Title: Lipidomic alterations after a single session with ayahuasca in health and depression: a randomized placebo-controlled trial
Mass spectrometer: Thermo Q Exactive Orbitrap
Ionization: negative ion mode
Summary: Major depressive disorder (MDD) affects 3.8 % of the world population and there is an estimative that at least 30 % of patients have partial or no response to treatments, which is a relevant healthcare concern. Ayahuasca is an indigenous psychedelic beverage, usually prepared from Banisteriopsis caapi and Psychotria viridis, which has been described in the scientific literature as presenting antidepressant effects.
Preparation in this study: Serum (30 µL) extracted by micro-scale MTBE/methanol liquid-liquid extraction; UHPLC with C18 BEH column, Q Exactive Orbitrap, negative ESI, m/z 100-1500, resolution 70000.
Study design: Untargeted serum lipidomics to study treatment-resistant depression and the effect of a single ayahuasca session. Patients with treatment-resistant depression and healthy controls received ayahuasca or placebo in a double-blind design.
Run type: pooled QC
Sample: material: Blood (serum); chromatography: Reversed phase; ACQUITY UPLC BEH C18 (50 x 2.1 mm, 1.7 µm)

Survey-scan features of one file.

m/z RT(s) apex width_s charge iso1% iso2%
117.0193 4 1.0e5 14 - - -
285.0650 5 7.8e4 9 - - -
213.1132 5 1.1e5 5 - - -
108.9964 5 1.1e5 11 - - -
176.9499 5 1.1e5 5 - - -
209.0133 6 1.1e5 15 - - -
168.0301 6 8.9e4 4 - - -
149.0607 6 7.6e4 11 - - -
160.8419 7 1.0e5 4 - - -
254.9753 7 8.0e4 7 - - -
330.8418 8 1.2e5 5 - - -
126.9956 8 1.1e5 11 - - -
255.1237 8 1.0e5 14 - - -
223.0283 8 1.0e5 9 - - -
579.5355 8 1.3e5 5 - - -
297.2799 8 1.1e5 10 - - -
272.9222 8 1.0e5 6 - - -
343.1760 8 8.4e4 7 - - -
299.1861 8 8.1e4 6 - - -
330.8922 9 3.8e5 7 - - -
408.8689 9 2.4e5 9 - - -
504.8570 9 2.1e5 5 - - -
591.1422 9 1.1e5 11 - - -
532.8881 9 1.1e5 14 - - -
213.9637 9 1.0e5 5 - - -
294.1797 9 8.7e4 8 - - -
208.9241 10 3.0e5 17 - - -
418.9077 10 2.8e5 6 - - -
174.9373 10 2.7e5 6 - - -
191.0196 10 2.5e5 9 - - -
125.9002 10 1.8e5 5 - - -
262.9531 10 1.6e5 5 - - -
210.9210 10 1.4e5 7 - - -
549.0956 10 1.1e5 4 - - -
325.3110 10 9.1e4 4 - - -
641.0880 10 8.8e4 10 - - -
225.7959 10 8.7e4 12 - - -
312.8903 10 7.6e4 6 - - -
340.9304 11 4.1e5 5 - - -
216.9093 11 2.6e5 6 - - -
252.9242 11 1.9e5 6 - - -
346.9230 11 1.6e5 14 - - -
221.8004 11 1.1e5 26 - - -
199.0526 11 1.0e5 3 - - -
472.8073 11 8.2e4 6 - - -
163.0247 11 2.3e5 11 - - -
223.7982 11 1.6e5 23 - - -
208.8536 11 1.2e5 20 - - -
213.9274 11 1.0e5 8 - - -
154.9187 11 8.8e4 5 - - -
311.2955 12 1.3e5 12 - - -
261.0979 12 1.2e5 17 - - -
842.5906 12 8.8e4 10 - - -
456.9078 12 7.7e4 7 - - -
117.9287 13 1.6e5 14 - - -
334.8635 13 1.2e5 19 - - -
330.9013 13 9.6e4 12 - - -
364.9851 13 8.0e4 3 - - -
136.8631 13 3.8e5 16 - - -
125.9000 13 2.3e5 6 - - -
412.8403 13 1.6e5 8 - - -
272.8947 13 1.0e5 6 - - -
217.0349 13 9.9e4 14 - - -
171.0199 13 9.6e4 16 - - -
136.8915 14 3.5e5 11 - - -
135.8947 14 1.7e5 9 - - -
357.0073 14 1.4e5 13 - - -
203.0195 14 1.4e5 12 - - -
369.3007 14 1.0e5 9 - - -
110.9757 14 8.3e4 9 - - -
127.8973 15 1.0e5 24 - - -
314.8955 15 9.9e4 12 - - -
163.0400 15 9.8e4 15 - - -
410.8173 15 8.8e4 10 - - -
155.1077 16 9.9e4 12 - - -
523.8398 16 8.7e4 7 - - -
319.1396 16 8.0e4 6 - - -
147.9465 16 7.9e4 6 - - -
114.9361 16 1.2e5 6 - - -
449.0975 16 1.2e5 25 - - -
303.1082 17 1.0e5 9 - - -
401.2178 17 9.9e4 19 - - -
175.9540 17 9.8e4 26 - - -
145.0869 17 8.8e4 8 - - -
253.1444 17 8.1e4 28 - - -
286.9285 18 2.0e5 15 - - -
172.9651 18 1.3e5 4 - - -
353.8566 18 1.1e5 24 - - -
285.1346 18 1.0e5 5 - - -
273.8831 18 2.5e5 19 - - -
214.8327 18 1.0e5 6 - - -
369.8819 18 9.5e4 11 - - -
450.8432 19 1.7e5 24 - - -
213.1133 19 8.1e4 14 - - -
286.8986 20 1.8e5 11 - - -
502.8332 20 1.8e5 20 1 47 -
136.9358 20 1.7e5 19 - - -
345.1554 20 1.0e5 25 - - -
253.9781 20 9.4e4 16 - - -
598.8208 21 1.8e5 15 - - -
232.9126 21 1.1e5 14 - - -
255.0876 21 1.0e5 8 - - -
467.2864 21 9.2e4 25 - - -
159.1025 21 8.1e4 4 - - -
330.9557 21 4.7e5 27 1 20 -
430.9906 21 3.0e5 17 1 23 -
350.8604 21 3.0e5 18 1 38 -
360.9484 21 1.6e5 20 - - -
172.9645 21 1.3e5 15 - - -
600.8180 21 1.1e5 17 - - -
216.0087 21 9.2e4 15 - - -
199.0526 21 8.6e4 28 - - -
426.8526 22 3.8e5 19 1 21 -
358.9515 22 3.0e5 26 - - -
425.8556 22 2.1e5 18 - - -
415.8706 22 1.2e5 13 - - -
428.8374 22 1.1e5 17 - - -
301.1292 22 1.0e5 8 - - -
511.8096 22 9.6e4 4 - - -
431.2282 22 7.7e4 31 - - -
522.8406 23 3.4e5 19 - - -
316.8860 23 9.4e4 6 - - -
490.8510 23 3.5e5 19 - - -
388.8791 23 1.0e5 11 - - -
768.6879 23 8.9e4 12 - - -
229.1443 23 8.5e4 22 - - -
414.8708 24 5.1e5 19 - - -
376.9438 24 2.5e5 14 - - -
551.7686 24 2.1e5 19 - - -
492.8484 24 1.9e5 17 - - -
276.9684 24 1.4e5 29 - - -
394.9034 24 1.1e5 17 - - -
237.9574 24 9.5e4 19 - - -
433.8316 24 8.9e4 4 - - -
628.7462 25 4.1e5 18 - - -
408.9328 25 2.1e5 19 - - -
690.7106 25 1.1e5 17 - - -
407.9358 25 1.1e5 12 - - -
491.8004 25 1.0e5 11 - - -
523.8406 25 9.7e4 6 - - -
347.8781 26 4.5e5 22 - - -
630.7435 26 1.9e5 22 - - -
350.8723 26 1.4e5 25 - - -
371.1706 26 1.2e5 6 - - -
298.9659 26 1.1e5 25 - - -
236.9530 26 3.6e5 22 - - -
494.8278 26 1.6e5 28 - - -
568.8283 26 1.5e5 11 - - -
504.8305 26 1.2e5 20 - - -
241.1808 26 1.1e5 24 - - -
402.9950 26 8.0e4 15 - - -
125.9000 27 2.0e5 12 - - -
413.8235 27 1.4e5 18 - - -
317.1243 27 1.2e5 4 - - -
225.1132 27 1.1e5 13 - - -
373.1865 27 1.1e5 42 - - -
406.9360 28 3.3e5 23 - - -
237.9503 28 2.8e5 19 - - -
572.8050 28 2.3e5 29 - - -
378.9406 28 1.2e5 14 - - -
484.9131 28 8.9e4 15 - - -
688.7129 29 2.0e5 13 - - -
767.6895 29 8.5e4 12 - - -
632.7712 29 7.9e4 17 - - -
255.1239 29 7.6e4 4 - - -
629.7456 29 1.9e5 22 - - -
394.8631 29 1.5e5 19 - - -
452.8732 29 1.4e5 22 - - -
453.8716 29 1.0e5 13 - - -
112.0016 29 8.5e4 23 - - -
125.9002 30 1.8e5 12 - - -
573.8048 30 9.2e4 27 - - -
297.9173 30 7.8e4 11 - - -
139.0230 30 7.7e4 6 - - -
550.7688 31 4.6e5 22 - - -
547.8628 31 3.2e5 11 1 37 22
550.8595 31 1.6e5 24 - - -
275.9712 31 1.5e5 25 - - -
470.8281 31 1.2e5 20 - - -
296.9199 31 9.3e4 17 - - -
451.8748 31 3.0e5 12 - - -
301.1293 31 7.9e4 14 - - -
433.9550 32 2.0e5 15 - - -
512.8384 32 2.0e5 30 1 36 -
315.9349 32 1.5e5 12 - - -
141.0110 32 1.1e5 6 - - -
511.8090 32 9.9e4 5 - - -
574.8030 32 8.3e4 21 - - -
393.9040 33 4.8e5 17 - - -
188.8975 33 3.5e5 12 - - -
190.8945 33 1.9e5 17 - - -
230.9347 33 1.7e5 13 - - -
529.8518 33 1.2e5 13 - - -
436.8583 33 1.1e5 22 - - -
689.7124 33 1.1e5 9 - - -
489.2476 33 1.1e5 18 - - -
625.8396 33 1.0e5 14 - - -
808.6459 33 7.6e4 6 - - -
610.7893 34 1.6e5 24 - - -
172.9656 34 1.4e5 20 - - -
467.3124 34 1.2e5 7 - - -
534.8201 34 9.8e4 13 - - -
375.1660 34 8.2e4 14 - - -
356.9765 34 1.8e5 16 - - -
458.0099 34 1.6e5 14 - - -
225.7960 34 8.1e4 8 - - -
307.9931 35 3.6e5 17 1 28 -
546.2588 35 2.1e5 12 - - -
385.9704 35 2.1e5 16 1 30 -
452.0719 35 1.1e5 16 - - -
392.8505 35 9.5e4 13 - - -
203.0231 35 7.7e4 12 - - -
316.9254 36 1.3e5 23 - - -
141.0106 36 1.3e5 6 - - -
357.9743 36 1.1e5 15 - - -
278.0005 37 4.5e5 18 - - -
434.9539 37 7.6e4 10 - - -
332.8838 37 1.2e5 25 - - -
405.2857 37 9.9e4 30 - - -
254.9065 37 9.4e4 10 - - -
240.9453 37 8.4e4 6 - - -
547.2606 37 8.2e4 8 - - -
130.9921 38 3.1e5 10 - - -
149.0455 38 1.2e5 7 - - -
194.9397 38 7.8e4 10 - - -
314.8734 39 8.8e4 21 - - -
617.7370 39 1.5e5 4 - - -
218.9633 39 1.1e5 28 - - -
143.9914 39 1.1e5 9 - - -
417.3219 39 7.7e4 5 - - -
209.9689 40 4.3e5 10 - - -
238.0776 40 1.5e5 2 - - -
224.0619 41 2.0e5 6 - - -
147.9629 41 8.8e4 6 - - -
414.8868 42 2.5e5 9 - - -
148.9701 42 1.6e5 5 - - -
474.8537 42 1.4e5 22 - - -
276.9430 42 1.2e5 9 - - -
654.8080 42 1.1e5 14 - - -
256.9580 42 8.3e4 7 - - -
121.9440 42 3.8e5 7 - - -
396.9305 42 2.6e5 9 - - -
424.8563 43 4.8e5 2 - - -
269.9010 43 3.0e5 4 - - -
140.9128 43 2.7e5 5 - - -
358.9520 43 2.7e5 2 - - -
234.9286 43 2.4e5 3 - - -
426.8526 43 2.3e5 2 - - -
401.2179 43 8.4e4 14 - - -
173.8288 44 1.3e5 4 - - -
115.0037 44 1.3e5 6 - - -
195.9059 44 1.3e5 4 - - -
141.0919 44 1.2e5 36 - - -
245.0664 44 1.1e5 6 - - -
283.9705 44 9.9e4 3 - - -
297.1704 44 9.2e4 3 - - -
255.1239 44 8.6e4 10 - - -
113.0608 44 8.3e4 98 - - -
252.8840 44 4.6e5 4 - - -
126.9050 44 4.6e5 4 - - -
245.0488 44 4.2e5 4 - - -
181.0003 44 4.1e5 4 - - -
192.9584 44 4.1e5 5 - - -
165.0052 44 3.5e5 5 - - -
171.8315 44 3.5e5 4 - - -
259.0281 44 2.8e5 4 - - -
231.0873 44 2.5e5 5 - - -
140.9863 44 2.4e5 4 - - -
281.9736 44 2.3e5 8 - - -
258.9161 44 1.9e5 6 - - -
230.0125 44 1.9e5 4 - - -
243.1598 44 1.8e5 5 - - -
243.0871 44 1.8e5 4 - - -
279.9175 44 1.7e5 4 - - -
330.8613 44 1.7e5 4 - - -
468.6904 44 1.6e5 3 - - -
203.0560 44 1.5e5 3 - - -
323.0211 44 1.5e5 3 - - -
137.8918 44 1.4e5 4 - - -
217.0716 44 1.4e5 5 - - -
273.0980 44 1.3e5 5 - - -
240.9788 44 1.3e5 4 - - -
329.1523 44 1.1e5 3 - - -
229.0715 44 1.1e5 3 - - -
219.0511 44 9.3e4 3 - - -
199.0068 44 8.9e4 3 - - -
201.0405 44 8.0e4 4 - - -
236.8561 45 4.1e5 4 - - -
266.8038 45 4.0e5 4 - - -
255.0876 45 3.8e5 4 - - -
150.8866 45 3.8e5 4 - - -
152.8836 45 3.6e5 4 - - -
189.0404 45 3.5e5 4 - - -
156.9157 45 3.5e5 3 - - -
165.0192 45 3.2e5 6 - - -
133.9917 45 3.0e5 4 - - -
425.0530 45 2.9e5 5 1 26 64
245.1028 45 2.9e5 4 - - -
292.8178 45 2.8e5 4 - - -
294.8147 45 2.8e5 4 - - -
207.0120 45 2.8e5 6 - - -
174.9373 45 2.7e5 3 - - -
202.9969 45 2.2e5 5 - - -
131.0349 45 2.1e5 6 - - -
350.7765 45 2.1e5 3 - - -
352.7733 45 1.8e5 4 - - -
216.9093 45 1.8e5 3 - - -
260.8731 45 1.7e5 4 - - -
257.1030 45 1.6e5 6 - - -
328.7564 45 1.4e5 3 - - -
410.7318 45 1.4e5 3 - - -
182.0457 45 1.3e5 5 - - -
257.1395 45 1.3e5 6 - - -
217.1080 45 1.2e5 6 - - -
442.6766 45 1.2e5 3 - - -
229.1444 45 1.2e5 6 - - -
226.0180 45 1.2e5 4 - - -
412.7290 45 1.1e5 3 - - -
257.1759 45 1.0e5 6 - - -
301.1290 45 9.5e4 6 - - -
176.9006 46 3.7e5 5 - - -
270.7980 46 3.7e5 4 - - -
178.0508 46 3.5e5 3 - - -
239.0924 46 3.0e5 6 - - -
215.0923 46 2.7e5 9 - - -
201.0768 46 2.0e5 5 - - -
263.1039 46 1.9e5 3 - - -
326.7592 46 1.9e5 3 - - -
213.0225 46 1.7e5 3 - - -
437.1452 46 1.6e5 3 - - -
229.1080 46 1.5e5 6 - - -
397.2050 46 1.4e5 4 - - -
272.7951 46 1.4e5 3 - - -
227.1289 46 1.3e5 17 - - -
189.0769 46 1.2e5 6 - - -
154.8806 46 1.2e5 3 - - -
285.2072 46 1.2e5 11 - - -
178.8976 46 1.1e5 4 - - -
289.1290 46 1.1e5 6 - - -
443.2427 46 1.1e5 6 - - -
354.7700 46 1.0e5 4 - - -
199.0610 46 9.6e4 5 - - -
357.1918 46 9.0e4 45 - - -
294.1791 46 8.9e4 9 - - -
219.0873 46 8.9e4 14 - - -
159.0297 46 8.9e4 3 - - -
315.1811 46 7.6e4 7 - - -
369.1739 47 4.5e5 4 - - -
178.9631 47 4.1e5 7 - - -
141.0110 47 3.6e5 9 - - -
182.0319 47 3.5e5 4 - - -
336.8931 47 3.5e5 4 - - -
414.8705 47 2.5e5 3 - - -
344.8703 47 2.1e5 4 - - -
251.9808 47 1.7e5 8 - - -
445.2077 47 1.5e5 4 - - -
227.0924 47 1.4e5 5 - - -
335.8960 47 1.4e5 4 - - -
241.1445 47 1.3e5 6 - - -
194.9555 47 1.3e5 4 - - -
230.9164 47 1.3e5 9 - - -
181.0507 47 1.3e5 5 - - -
413.2001 47 9.5e4 4 - - -
330.9557 47 4.7e5 4 - - -
469.8852 47 3.6e5 2 - - -
380.0323 47 3.4e5 12 - - -
373.8975 47 3.3e5 2 - - -
448.8459 47 3.1e5 4 - - -
185.0818 47 3.1e5 9 - - -
430.8350 47 2.9e5 2 - - -
295.9200 47 2.4e5 2 - - -
519.2399 47 2.3e5 8 - - -
406.9358 47 2.3e5 2 - - -
271.9847 47 2.3e5 2 - - -
315.1447 47 2.1e5 6 - - -
171.0662 47 1.9e5 8 - - -
350.8500 47 1.7e5 7 - - -
117.0193 47 1.6e5 9 - - -
267.1238 47 1.5e5 4 - - -
290.8833 47 1.5e5 10 - - -
274.8795 47 1.3e5 2 - - -
258.9034 47 1.3e5 5 - - -
187.1339 47 1.3e5 23 - - -
198.9755 47 1.2e5 6 - - -
372.8862 47 1.1e5 4 - - -
282.9481 48 2.4e5 7 - - -
111.0200 48 9.1e4 13 - - -
362.9815 48 8.9e4 7 - - -
127.0764 48 8.8e4 36 - - -
137.0355 49 2.4e5 6 - - -
213.0128 49 2.3e5 3 - - -
131.0712 50 1.9e5 10 - - -
142.9097 50 1.5e5 20 - - -
173.1182 50 1.4e5 5 - - -
159.1025 50 1.3e5 9 - - -
146.0459 50 1.7e5 8 - - -
103.0401 50 1.2e5 9 - - -
339.2901 50 1.1e5 13 - - -
387.2024 50 8.8e4 28 - - -
172.9497 50 8.7e4 7 - - -
